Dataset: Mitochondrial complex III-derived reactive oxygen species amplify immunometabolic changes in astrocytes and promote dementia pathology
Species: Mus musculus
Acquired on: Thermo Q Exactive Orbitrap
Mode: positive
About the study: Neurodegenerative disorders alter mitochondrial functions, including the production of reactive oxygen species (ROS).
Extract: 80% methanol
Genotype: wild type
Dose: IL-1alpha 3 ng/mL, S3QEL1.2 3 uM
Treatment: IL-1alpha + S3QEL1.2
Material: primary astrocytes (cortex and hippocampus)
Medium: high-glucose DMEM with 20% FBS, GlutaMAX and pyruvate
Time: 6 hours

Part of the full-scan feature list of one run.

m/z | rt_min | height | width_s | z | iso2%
110.071 | 0.37 | 4.7e4 | 5 | - | -
128.953 | 1.63 | 1.2e5 | 64 | - | -
387.289 | 1.68 | 4.4e4 | 6 | - | -
83.063 | 1.68 | 3.6e4 | 9 | - | -
413.265 | 1.70 | 1.8e5 | 11 | - | -
569.363 | 1.70 | 1.6e5 | 5 | 1 | -
576.465 | 1.70 | 1.4e5 | 7 | 1 | -
569.384 | 1.70 | 8.3e4 | 5 | - | -
862.557 | 1.70 | 7.4e4 | 10 | - | -
886.557 | 1.70 | 6.0e4 | 4 | - | -
385.273 | 1.70 | 4.8e4 | 6 | - | -
339.289 | 1.70 | 4.8e4 | 5 | - | -
605.455 | 1.70 | 3.8e4 | 5 | - | -
492.323 | 1.72 | 3.8e5 | 13 | 1 | -
660.555 | 1.72 | 2.2e5 | 11 | 1 | -
934.637 | 1.72 | 2.1e5 | 7 | 1 | 16
475.296 | 1.72 | 1.7e5 | 12 | 1 | -
90.065 | 1.72 | 1.7e5 | 5 | - | -
361.273 | 1.72 | 1.0e5 | 10 | - | -
518.368 | 1.72 | 1.0e5 | 6 | - | -
634.540 | 1.72 | 9.0e4 | 7 | - | -
538.519 | 1.72 | 6.6e4 | 8 | - | -
533.349 | 1.72 | 6.4e4 | 16 | - | -
261.148 | 1.72 | 6.3e4 | 11 | - | -
758.220 | 1.72 | 5.1e4 | 6 | - | -
113.132 | 1.72 | 4.5e4 | 8 | - | -
449.337 | 1.74 | 3.5e5 | 13 | 1 | -
674.462 | 1.74 | 2.3e5 | 11 | 1 | -
695.357 | 1.74 | 1.4e5 | 8 | - | -
821.587 | 1.74 | 1.2e5 | 13 | - | -
637.304 | 1.74 | 1.1e5 | 6 | - | -
167.034 | 1.74 | 1.0e5 | 6 | - | -
121.028 | 1.74 | 9.9e4 | 10 | - | -
762.504 | 1.74 | 9.1e4 | 8 | - | -
684.202 | 1.74 | 8.8e4 | 9 | - | -
883.602 | 1.74 | 8.5e4 | 10 | - | -
860.541 | 1.74 | 8.4e4 | 12 | - | -
888.569 | 1.74 | 7.9e4 | 13 | - | -
746.482 | 1.74 | 7.6e4 | 6 | - | -
759.221 | 1.74 | 7.6e4 | 11 | - | -
